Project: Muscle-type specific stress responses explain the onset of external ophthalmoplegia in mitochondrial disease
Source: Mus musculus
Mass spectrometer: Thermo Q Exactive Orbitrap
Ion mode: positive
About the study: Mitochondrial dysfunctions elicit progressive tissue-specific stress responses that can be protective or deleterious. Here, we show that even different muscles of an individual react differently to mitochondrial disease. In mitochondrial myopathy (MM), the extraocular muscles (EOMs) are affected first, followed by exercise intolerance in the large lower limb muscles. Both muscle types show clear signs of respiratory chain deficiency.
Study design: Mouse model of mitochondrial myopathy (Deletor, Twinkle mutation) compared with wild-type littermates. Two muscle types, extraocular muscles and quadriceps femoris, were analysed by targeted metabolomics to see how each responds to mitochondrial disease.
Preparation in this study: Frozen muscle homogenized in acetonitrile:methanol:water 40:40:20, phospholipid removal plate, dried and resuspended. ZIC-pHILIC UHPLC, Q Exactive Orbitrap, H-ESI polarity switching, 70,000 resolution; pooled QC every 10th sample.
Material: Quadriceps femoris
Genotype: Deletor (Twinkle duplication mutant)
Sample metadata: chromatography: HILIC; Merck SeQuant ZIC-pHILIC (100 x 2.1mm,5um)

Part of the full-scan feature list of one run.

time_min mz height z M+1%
3.73 171.063 6.3e5 - -
3.73 320.243 3.0e5 - -
3.75 70.042 2.6e6 - -
3.75 166.086 2.4e6 1 10
3.75 296.919 1.6e6 - -
3.75 226.129 1.2e6 - -
3.75 60.045 1.0e6 - -
3.75 207.134 8.6e5 - -
3.75 297.105 4.9e5 - -
3.75 97.076 2.8e5 - -
3.77 106.972 2.5e6 - -
3.77 402.883 5.3e5 - -
3.79 121.040 1.7e6 - -
3.79 183.042 5.7e5 - -
3.79 380.875 3.4e5 - -
3.79 271.075 3.1e5 - -
3.79 486.865 2.3e5 - -
3.79 166.108 2.0e5 - -
3.79 442.901 1.4e5 - -
3.79 137.046 1.3e5 - -
3.81 340.882 1.2e6 - -
3.81 126.055 1.1e6 - -
3.81 269.161 7.7e5 - -
3.81 149.071 7.2e5 - -
3.81 142.073 7.1e5 - -
3.81 208.133 6.5e5 1 20
3.81 274.936 5.5e5 - -
3.81 140.082 4.6e5 - -
3.81 526.884 3.4e5 - -
3.81 159.014 3.3e5 - -
3.81 273.167 2.5e5 - -
3.81 358.919 2.3e5 - -
3.81 228.233 2.2e5 - -
3.81 196.097 2.2e5 - -
3.81 189.073 2.0e5 - -
3.81 176.092 1.9e5 - -
3.81 159.065 1.9e5 - -
3.81 170.118 1.7e5 - -
3.81 200.165 1.3e5 - -
3.81 108.044 1.1e5 - -
3.83 168.066 1.1e6 1 9
3.83 124.040 5.0e5 - -
3.83 150.055 3.3e5 - -
3.83 377.142 3.2e5 - -
3.83 464.883 3.2e5 - -
3.83 208.939 2.8e5 - -
3.83 355.160 2.0e5 - -
3.83 290.196 1.9e5 - -
3.83 99.092 1.7e5 - -
3.83 548.866 1.6e5 - -
3.83 178.053 1.5e5 - -
3.83 141.004 1.2e5 - -
3.85 116.071 9.1e5 - -
3.85 337.150 2.0e5 - -
3.85 204.187 1.9e5 - -
3.87 156.063 1.3e6 - -
3.87 247.129 1.4e5 - -
3.87 178.045 1.2e5 - -
3.87 276.915 1.1e5 - -
3.89 106.086 1.0e6 - -
3.89 229.984 2.6e5 - -
3.89 139.076 1.7e5 - -
3.89 85.065 1.5e5 - -
3.89 157.086 1.4e5 - -
3.89 243.037 1.3e5 - -
3.89 269.976 1.2e5 - -
3.91 244.155 2.5e6 1 11
3.91 249.145 1.8e6 1 10
3.91 164.038 5.7e5 - -
3.91 174.113 3.9e5 - -
3.91 156.102 3.9e5 - -
3.91 208.002 3.5e5 - -
3.91 139.073 3.2e5 - -
3.91 199.073 2.0e5 - -
3.91 138.055 2.0e5 - -
3.91 151.062 1.9e5 - -
3.91 162.113 1.8e5 - -
3.91 424.864 1.7e5 - -
3.91 221.055 1.7e5 - -
3.91 70.065 1.5e5 - -
3.91 109.032 1.4e5 - -
3.91 171.099 1.3e5 - -
3.91 166.050 1.1e5 - -
3.93 169.061 1.6e6 1 8
3.93 266.139 9.5e5 1 17
3.93 142.086 5.7e5 - -
3.93 160.097 5.2e5 - -
3.93 178.108 4.0e5 - -
3.93 170.081 2.8e5 - -
3.93 201.011 2.7e5 - -
3.93 252.109 2.6e5 - -
3.93 353.353 2.0e5 - -
3.93 349.224 1.5e5 - -
3.93 302.150 1.4e5 - -
3.93 246.145 1.2e5 - -
3.95 104.071 1.9e6 - -
3.95 106.972 1.9e6 - -
3.95 121.051 1.5e6 1 5
3.95 72.081 5.6e5 - -
3.95 122.027 1.8e5 - -
